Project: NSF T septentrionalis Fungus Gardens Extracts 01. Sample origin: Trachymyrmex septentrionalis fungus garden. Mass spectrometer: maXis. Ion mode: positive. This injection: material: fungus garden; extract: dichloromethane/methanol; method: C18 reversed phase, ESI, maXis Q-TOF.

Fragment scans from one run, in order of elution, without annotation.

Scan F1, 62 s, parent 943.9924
strong (>30%): 943.9831
medium (5-30%): 281.0849 363.3818 424.4534 588.1649 605.0075 726.3242 730.7766 738.0978 784.9800
weak (<5%): 525.9362 795.3600 902.0267 922.0073

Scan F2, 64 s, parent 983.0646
strong (>30%): 922.0091
medium (5-30%): 341.1229 498.8394 609.1909 681.0338 726.9292 762.7605 770.4097 792.7655 815.4986 818.7530 829.9833 923.0297 943.9927

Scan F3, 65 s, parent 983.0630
strong (>30%): 922.0122 923.0175 943.9924
medium (5-30%): 331.1453 497.2172 522.6968 609.6990 638.1589 671.0085 693.2756 707.8713 716.7190 848.0482 914.0178

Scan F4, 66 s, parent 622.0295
strong (>30%): 540.0102 622.0316
medium (5-30%): 242.8941 269.9274 293.0622 313.0860 332.2292 420.1028 424.4826 434.9037 455.9727 475.9952 477.0333 558.0076

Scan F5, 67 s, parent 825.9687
strong (>30%): 825.9644
medium (5-30%): 325.1230 368.9713 413.2715 435.0338 475.9981 536.0046 542.9753 581.9489 586.0748 596.8903 637.5500 791.1890 822.0749

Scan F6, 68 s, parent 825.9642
strong (>30%): 825.9663
medium (5-30%): 258.0740 387.2472 452.8219 511.1013 517.9617 530.1305 548.9085 564.0182 583.9376 822.0129 822.0344 823.0120 824.0120

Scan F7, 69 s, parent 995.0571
strong (>30%): 922.0175
medium (5-30%): 321.1368 341.0621 401.0139 464.9592 618.9840 722.0549 755.9514 798.3193 836.6749 845.8211 923.0052 923.2664 924.0454

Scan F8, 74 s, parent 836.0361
strong (>30%): 807.9980 836.0382
medium (5-30%): 470.7504 508.9988 570.9053 594.8431 600.3441 605.2087 655.9797 667.0245 696.9047 727.0151 737.8217 808.9969

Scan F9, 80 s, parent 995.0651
strong (>30%): 922.0112 923.0176
medium (5-30%): 366.9478 407.3925 552.9820 669.0177 726.3040 761.3486 772.9535 773.8067 780.4116 784.3179 820.0584 896.1854

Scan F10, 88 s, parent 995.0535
strong (>30%): 921.9985
medium (5-30%): 349.9568 395.1278 412.4573 456.0255 618.0035 621.3646 693.2897 695.7351 757.9984 802.7960 816.2992 923.0095 924.6810

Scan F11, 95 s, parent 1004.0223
strong (>30%): 943.9893
medium (5-30%): 428.2325 500.9574 555.9996 619.9348 620.7253 658.9729 703.1393 733.2682 740.4022 751.9480 777.8457 789.8052 944.9875

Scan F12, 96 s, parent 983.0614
strong (>30%): 922.0023 923.0315
medium (5-30%): 357.4037 359.0212 395.1560 452.9359 489.4785 617.2532 676.1870 702.7853 760.7255 783.3424 792.8436 839.0779

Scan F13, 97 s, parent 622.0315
strong (>30%): 622.0309
medium (5-30%): 187.0710 225.0364 396.0821 411.9932 448.8800 460.8858 477.9835 558.0193
weak (<5%): 371.9424 396.8491 454.9655 474.9995 582.0975

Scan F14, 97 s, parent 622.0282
strong (>30%): 622.0278
medium (5-30%): 337.1249 350.0058 415.0862 447.8822 449.2229 455.9944 464.1057 466.8923 510.9866 529.4002 539.9946 559.0130 602.0187

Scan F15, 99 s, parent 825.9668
strong (>30%): 825.9673
medium (5-30%): 402.9007 428.9445 460.8690 491.1031 556.7723 639.8983 648.0977 649.9031 676.9946 708.9116 775.5217 822.0058 824.0369

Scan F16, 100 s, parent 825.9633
strong (>30%): 825.9662
medium (5-30%): 215.0283 269.0396 295.0453 432.9059 460.0223 470.9555 572.9689 622.9080 693.9950 710.7859 715.8250 822.0662 823.0098

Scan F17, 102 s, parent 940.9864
strong (>30%): 367.0922 421.3731 480.4851 535.0154 543.9636 592.8762 605.7759 613.8771 626.7299 659.2711 685.0250 788.9017 902.0095 922.0244

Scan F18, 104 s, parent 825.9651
strong (>30%): 825.9719
medium (5-30%): 281.1428 383.0719 444.9739 516.8071 586.7566 616.8451 622.9370 632.8403 685.2608 693.9406 697.1794 730.2839 822.0134

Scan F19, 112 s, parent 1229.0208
strong (>30%): 943.9878 1229.0042
medium (5-30%): 309.2057 414.2638 594.8967 616.7181 654.4366 774.0214 784.7608 791.3987 817.2184 927.2963 945.0101 1101.9778

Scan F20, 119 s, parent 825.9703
strong (>30%): 825.9683
medium (5-30%): 347.9988 442.7375 503.0584 509.6502 561.9335 566.8291 628.9315 666.3429 693.9009 701.6985 726.8281 747.2792 822.0161

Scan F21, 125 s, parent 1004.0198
strong (>30%): 943.9950 944.9882
medium (5-30%): 207.0594 410.9437 458.3675 564.7033 657.0949 769.9547 775.1678 801.6434 828.6562 850.5543 904.8310 1002.3593

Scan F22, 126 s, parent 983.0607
strong (>30%): 922.0043 923.0063
medium (5-30%): 308.0718 412.8956 442.4830 451.4875 452.9381 618.9767 676.0298 704.8248 733.8312 807.0480 831.0801 943.9791

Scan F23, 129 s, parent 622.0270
strong (>30%): 622.0345
medium (5-30%): 289.9374 296.1914 302.0214 311.9470 331.9636 342.9273 389.0879 405.0856 420.0055 420.8665 474.0819 527.8947 540.0071

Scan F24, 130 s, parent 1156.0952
strong (>30%): 943.9994
medium (5-30%): 235.0926 633.4442 634.8926 673.5104 722.5659 810.9179 833.3958 856.9044 864.1531 885.8953 931.9639 944.9892 946.9933

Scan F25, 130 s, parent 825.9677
strong (>30%): 825.9669
medium (5-30%): 281.0007 281.9925 315.0307 415.7919 465.5310 527.1000 527.4432 557.7985 572.0020 576.9551 673.8488 712.7134 822.0000

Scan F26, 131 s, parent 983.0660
strong (>30%): 921.9992
medium (5-30%): 281.2127 429.0989 510.0027 531.0045 596.0522 733.0724 772.9704 794.8040 807.2944 809.8130 832.9330 922.6209 923.0034

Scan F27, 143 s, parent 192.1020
strong (>30%): 192.1000
medium (5-30%): 174.0898

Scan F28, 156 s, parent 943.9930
strong (>30%): 943.9953
medium (5-30%): 217.0396 295.1050 369.0658 415.0596 461.5360 521.0861 545.9658 594.6353 657.1057 679.9412 708.9927 729.0645 775.1071

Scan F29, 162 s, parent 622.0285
strong (>30%): 622.0255
medium (5-30%): 250.0631 287.0377 321.0920 388.9086 417.1552 421.9762 431.9857 476.8286 477.9788 540.0116 553.0203 558.0292 599.1193

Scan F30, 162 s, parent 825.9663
strong (>30%): 825.9628
medium (5-30%): 344.8566 380.9518 489.9120 494.0570 521.0062 525.0092 538.6230 539.1387 548.0769 608.5632 623.8634 816.8910 822.0239

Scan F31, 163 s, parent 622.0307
strong (>30%): 622.0327
medium (5-30%): 191.0129 261.1435 286.1330 386.9360 393.9607 393.9868 411.0076 421.0935 529.2208 539.9998 551.0910 558.0169 583.1424

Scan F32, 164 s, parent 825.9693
strong (>30%): 825.9697
medium (5-30%): 274.1015 305.1366 325.0482 335.1430 454.0705 479.0320 506.0863 544.1977 548.4985 562.1293 613.5346 629.5167 731.8260

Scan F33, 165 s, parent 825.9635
strong (>30%): 825.9702
medium (5-30%): 554.0530 563.0159 565.1024 568.9951 584.1862 613.0098 630.0987 632.5829 668.4771 670.9110 727.0186 822.0464 823.0448

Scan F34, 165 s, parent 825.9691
strong (>30%): 825.9659
medium (5-30%): 307.1112 494.9294 502.0251 544.0865 552.8331 560.4536 605.6503 618.0987 648.0694 673.9523 691.9543 711.0877 823.0055

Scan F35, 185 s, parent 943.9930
strong (>30%): 943.9958
medium (5-30%): 259.0901 306.1420 433.9799 512.6078 519.2125 621.5888 641.1186 663.6366 676.6686 722.1828 762.5526 776.8334 829.0869

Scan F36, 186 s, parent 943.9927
strong (>30%): 943.9924
medium (5-30%): 507.5914 568.0138 571.0115 587.0251 593.5251 601.0388 630.0881 634.1033 703.0916 789.8589 805.1126 813.1617 902.0048

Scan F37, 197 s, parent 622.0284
strong (>30%): 622.0256
medium (5-30%): 172.0549 183.0750 291.0909 321.1323 331.0852 355.8651 368.0008 415.2582 416.0508 418.9673 495.2522 539.9988 619.3024

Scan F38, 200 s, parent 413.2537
strong (>30%): 413.2515
medium (5-30%): 182.0946 189.1248 197.0890 223.0121 235.0460 271.2126 281.9669 300.0660 332.1784 347.1440 367.1805 395.2432 411.2356

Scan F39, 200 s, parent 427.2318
strong (>30%): 178.0582 202.1207 213.0969 216.0520 216.1262 274.1634 276.1049 285.0923 321.0140 322.0813 330.1778 342.0617 395.1501 425.2094

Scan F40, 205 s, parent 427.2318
strong (>30%): 216.1239 427.2297
medium (5-30%): 190.1306 220.0319 229.0713 244.8209 284.1358 300.1855 327.9629 383.2467 395.1874 425.2158 425.2571 425.3906

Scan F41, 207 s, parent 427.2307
strong (>30%): 425.2166 427.2292
medium (5-30%): 183.0945 216.1244 229.0805 246.0525 249.9827 278.0251 291.0511 328.1407 351.1700 393.2715 395.2010 397.2256

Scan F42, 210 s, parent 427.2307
strong (>30%): 427.2298
medium (5-30%): 192.0972 202.1304 227.1823 251.0531 266.9285 268.8783 344.0700 366.2278 367.1999 380.2273 392.1297 409.2244 425.2166

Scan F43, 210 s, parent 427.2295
strong (>30%): 365.2267 409.2149 425.2145 427.2276
medium (5-30%): 207.1138 221.1125 262.1382 294.9016 311.0844 349.0845 351.0804 351.1772 366.2238 374.1824

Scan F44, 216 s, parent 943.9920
strong (>30%): 944.0018
medium (5-30%): 267.1566 474.6838 480.4944 493.1761 570.0740 648.2175 655.0170 739.1138 742.1542 743.3860 782.1731 855.1409 922.0282

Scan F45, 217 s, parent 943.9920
strong (>30%): 943.9940
medium (5-30%): 244.9475 267.1376 369.2322 410.9719 433.4776 468.2888 479.1637 581.2844 613.1713 680.1144 706.5976 722.1601 825.1173

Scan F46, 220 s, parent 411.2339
strong (>30%): 349.2369
medium (5-30%): 195.0706 249.0027 259.1213 301.2173 304.1282 305.0957 306.8503 329.0855 337.7205 350.2412 351.2510 357.2105 409.2173

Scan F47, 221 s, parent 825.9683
strong (>30%): 825.9639
medium (5-30%): 268.9021 323.1794 367.2057 409.2020 419.1712 477.1738 497.2547 501.1994 528.5801 556.1257 646.0671 738.0552 796.1683

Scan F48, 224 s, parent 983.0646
strong (>30%): 922.0045
medium (5-30%): 220.0688 361.2508 403.1812 499.2878 541.6362 565.1877 576.0450 590.1779 592.9480 626.3940 676.0086 923.0184 981.4350

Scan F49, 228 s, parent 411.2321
strong (>30%): 411.2365
medium (5-30%): 191.1401 226.1644 265.0455 268.1104 283.1075 285.1808 291.2101 295.9962 297.0991 303.1367 309.1719 363.2152 365.2329

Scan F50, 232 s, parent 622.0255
strong (>30%): 622.0249
medium (5-30%): 201.1098 222.1168 249.1452 330.1749 331.0736 338.0918 465.1895 515.2404 517.1715 522.1926 532.2774 539.9971 604.3389

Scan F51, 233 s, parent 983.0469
strong (>30%): 922.0205
medium (5-30%): 299.0575 333.2028 339.1375 432.1259 464.0653 467.9234 489.3105 593.0634 691.6788 718.2321 755.2150 767.3674 923.0079

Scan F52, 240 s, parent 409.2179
strong (>30%): 409.2214
medium (5-30%): 195.1156 207.0990 208.0741 232.1093 243.0856 260.1020 309.1762 323.0372 334.9338 365.0966 365.2303 379.2018 389.2545

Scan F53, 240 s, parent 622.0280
strong (>30%): 622.0313
medium (5-30%): 184.0969 200.0358 222.1103 301.1427 391.0698 433.1648 443.4941 452.2942 458.2672 529.2115 540.0151 604.3266 619.2048

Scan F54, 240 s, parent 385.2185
strong (>30%): 385.2200
medium (5-30%): 164.9903 171.1143 197.0915 208.0713 223.0963 253.1208 273.1541 275.1436 291.1398 298.0603 310.9949 333.1578 383.2347

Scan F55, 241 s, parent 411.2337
strong (>30%): 411.2386
medium (5-30%): 194.0435 225.1632 255.1679 393.2267 409.2193
weak (<5%): 177.1250 198.9013 231.1455 238.0057 283.1408 339.2260 360.2576 378.1840

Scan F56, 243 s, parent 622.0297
strong (>30%): 622.0278
medium (5-30%): 221.0408 262.0858 363.1732 376.0923 393.9756 449.0273 502.0843 523.0650 540.0015 559.0670 603.2689 608.6951 609.2874

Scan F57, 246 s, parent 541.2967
strong (>30%): 243.0656 244.0824 296.1727 325.2086 334.8666 413.1490 429.1381 441.2246 450.2097 453.2592 476.8277 489.7427 500.3269 505.1343

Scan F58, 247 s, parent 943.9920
strong (>30%): 943.9919
medium (5-30%): 242.1471 342.9510 350.2088 362.2334 449.3392 452.2507 518.7350 534.1759 644.0747 673.2681 717.7984 781.0841 940.3794

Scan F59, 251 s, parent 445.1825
strong (>30%): 445.1790
medium (5-30%): 180.0952 184.0575 220.9544 262.1220 271.1346 272.0570 285.1836 287.1237 288.1257 305.1698 344.1586 381.1720 385.1598

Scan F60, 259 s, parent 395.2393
strong (>30%): 395.2443
medium (5-30%): 175.1496 205.0931 215.0428 219.0801 232.0941 237.1285 255.1699 321.8160 349.2511 356.9179 376.0581 377.2184 393.2244

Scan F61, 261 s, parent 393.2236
strong (>30%): 349.2354 393.2213
medium (5-30%): 187.1112 222.1022 235.0196 249.2206 252.1247 256.0177 256.0939 261.0757 285.2235 323.1602 349.2831 354.9835

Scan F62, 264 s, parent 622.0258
strong (>30%): 622.0297
medium (5-30%): 263.1652 275.1114 313.2371 348.1243 370.2250 404.2305 449.1478 478.2281 506.2886 513.3453 514.7690 540.0084 619.3545

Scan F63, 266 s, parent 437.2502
strong (>30%): 377.2285 437.2552
medium (5-30%): 203.1804 213.0703 275.1831 295.9742 315.2304 349.0874 362.2300 365.2280 373.9844 378.2352 433.1075 434.3080

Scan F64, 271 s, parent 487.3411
strong (>30%): 487.3363
medium (5-30%): 185.1022 189.1253 201.1252 258.1998 269.1542 355.1845 375.1835 381.0990 384.0496 451.3173 453.2166 469.3245 485.2804

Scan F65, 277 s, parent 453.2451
strong (>30%): 213.0891 345.2094 405.2203
medium (5-30%): 172.0981 273.1395 303.1520 313.0016 329.1747 346.2095 365.2028 381.2745 406.2253 436.1791 436.2498

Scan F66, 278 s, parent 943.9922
strong (>30%): 943.9971
medium (5-30%): 179.1141 297.1611 306.0143 329.0633 419.2916 477.2094 511.3380 614.1852 627.1692 654.2775 817.1994 840.7701 902.0609

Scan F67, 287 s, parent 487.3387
strong (>30%): 487.3361
medium (5-30%): 202.1042 217.1820 235.1478 267.1552 277.2048 303.2450 308.0854 319.1846 423.3276 436.3571 453.3441 471.2979 483.3072

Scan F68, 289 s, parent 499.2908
strong (>30%): 499.2856
medium (5-30%): 179.0394 189.1395 197.0931 238.0560 274.1572 304.6943 317.2504 339.2732 347.2223 352.2298 367.2304 481.2994 497.3192

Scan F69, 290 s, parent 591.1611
strong (>30%): 591.1586
medium (5-30%): 229.1273 238.0692 259.1674 271.1017 293.0328 319.2629 384.2296 453.9425 454.0803 531.1458 532.1381 533.1337 576.3519

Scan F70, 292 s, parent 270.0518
strong (>30%): 270.0524
medium (5-30%): 202.0284 215.1134 243.0595

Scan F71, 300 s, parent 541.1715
strong (>30%): 331.0824 539.0927
medium (5-30%): 189.1604 219.0992 229.1559 253.0304 270.0514 315.0534 321.0785 332.0783 340.2358 404.0410 471.0426 498.5056

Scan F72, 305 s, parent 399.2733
strong (>30%): 199.1478 217.1596
medium (5-30%): 173.1321 185.1358 187.1455 189.1265 200.1497 205.1601 239.1754 247.1691 305.1943 306.9712 341.0692 379.3126

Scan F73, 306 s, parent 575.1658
strong (>30%): 515.1443 517.1408
medium (5-30%): 237.0748 479.1653 516.1481 518.1445

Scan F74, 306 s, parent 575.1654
strong (>30%): 515.1469
medium (5-30%): 237.0731 263.0637 516.1463 517.1486
weak (<5%): 248.1474 479.1731

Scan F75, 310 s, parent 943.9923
strong (>30%): 943.9868
medium (5-30%): 176.1486 197.0912 311.1191 328.0261 338.1149 413.2238 452.7152 472.9626 487.1823 527.6595 764.2118 766.8771 775.1063

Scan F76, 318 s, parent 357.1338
strong (>30%): 181.0144 207.0663
medium (5-30%): 188.1484 198.1445 219.0580 222.1554 235.0609 264.9412 269.8416 285.0763 301.0673 327.0696 337.0622 341.2386

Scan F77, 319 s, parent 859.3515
strong (>30%): 409.1598 410.1642 473.1786
medium (5-30%): 182.0914 258.0812 370.2371 370.2612 413.1510 432.1550 451.0167 474.1813 475.1978 523.6584 596.9799

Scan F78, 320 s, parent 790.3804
strong (>30%): 267.1215 387.1797 409.1627
medium (5-30%): 268.1191 281.1032 345.2405 388.1840 405.2590
weak (<5%): 404.2162 406.2687

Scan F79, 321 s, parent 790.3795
strong (>30%): 267.1199 387.1804 409.1610
medium (5-30%): 369.1633 380.1615 388.1842 403.1846 405.2632 450.8138 499.0911 526.3684 602.1758 630.0353 690.8069

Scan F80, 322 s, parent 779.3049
strong (>30%): 409.1612
medium (5-30%): 393.1300 410.1660 411.1715 577.6465 693.9868 694.9831
weak (<5%): 214.8776 508.8658 521.5439 555.1978 565.1389 653.0189 691.5714

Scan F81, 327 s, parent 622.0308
strong (>30%): 622.0273
medium (5-30%): 223.1383 260.9777 263.0545 277.1854 279.0708 344.2485 351.0346 370.8967 420.1290 484.3507 492.2736 530.2159 553.1090

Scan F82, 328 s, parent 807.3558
strong (>30%): 415.1727
medium (5-30%): 315.1187 331.1887 337.2318 349.1479 416.1823 433.1854 564.1517 577.0656 659.2772 668.1074 713.4282
weak (<5%): 490.0183 592.6128

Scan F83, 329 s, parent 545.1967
strong (>30%): 485.1760 545.1970
medium (5-30%): 219.0277 219.1322 281.1938 387.1336 426.1589 432.1078 473.7633 485.2258 486.1826 489.2953 499.0077 533.2830

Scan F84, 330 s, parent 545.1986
strong (>30%): 485.1771 545.2013
medium (5-30%): 185.0674 187.1050 197.1049 280.1711 314.1836 327.1160 328.1363 388.1448 414.1193 440.2580 486.1781 525.3201

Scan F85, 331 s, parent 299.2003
strong (>30%): 284.1755 299.2044
medium (5-30%): 169.1035 177.1292 185.1326 197.1288 198.1327 211.1467 223.1465 236.1635 237.0086 238.1702 241.2417 271.1661

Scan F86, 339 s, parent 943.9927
strong (>30%): 943.9833
medium (5-30%): 253.1865 259.1620 268.0295 325.2920 378.9865 392.9988 458.3632 498.3585 537.1628 639.3638 735.7133 783.4175 927.4555

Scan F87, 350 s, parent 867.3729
strong (>30%): 453.1678
medium (5-30%): 197.0158 437.1874 454.1656 455.1692 507.1831 525.0200 550.0142 556.1458 629.1757 714.9511 719.0881 727.3663 807.3354

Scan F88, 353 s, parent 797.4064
strong (>30%): 797.4019
medium (5-30%): 209.0267 211.0262 226.0113 303.1841 427.1862 514.3035 514.9325 542.0873 558.2083 570.7926 579.1545 635.0803 691.3121

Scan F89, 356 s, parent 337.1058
strong (>30%): 233.0811
medium (5-30%): 189.0542 193.0495 197.0172 201.0561 202.0581 215.0714 217.0458 234.0765 235.0589 251.0850 265.1273 319.1364 337.1041

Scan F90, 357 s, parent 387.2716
strong (>30%): 387.2718
medium (5-30%): 198.1300 217.0842 231.0715 231.0917 255.1355 280.9132 283.1457 293.2122 309.2184 347.1451 357.2169 365.1681
weak (<5%): 351.1791

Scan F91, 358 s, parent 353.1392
strong (>30%): 176.0099 191.0346
medium (5-30%): 179.0352 192.0316 194.0162 203.0462 204.0394 215.0682 235.1742 261.0987 279.0612 280.0752 301.2370 316.1122
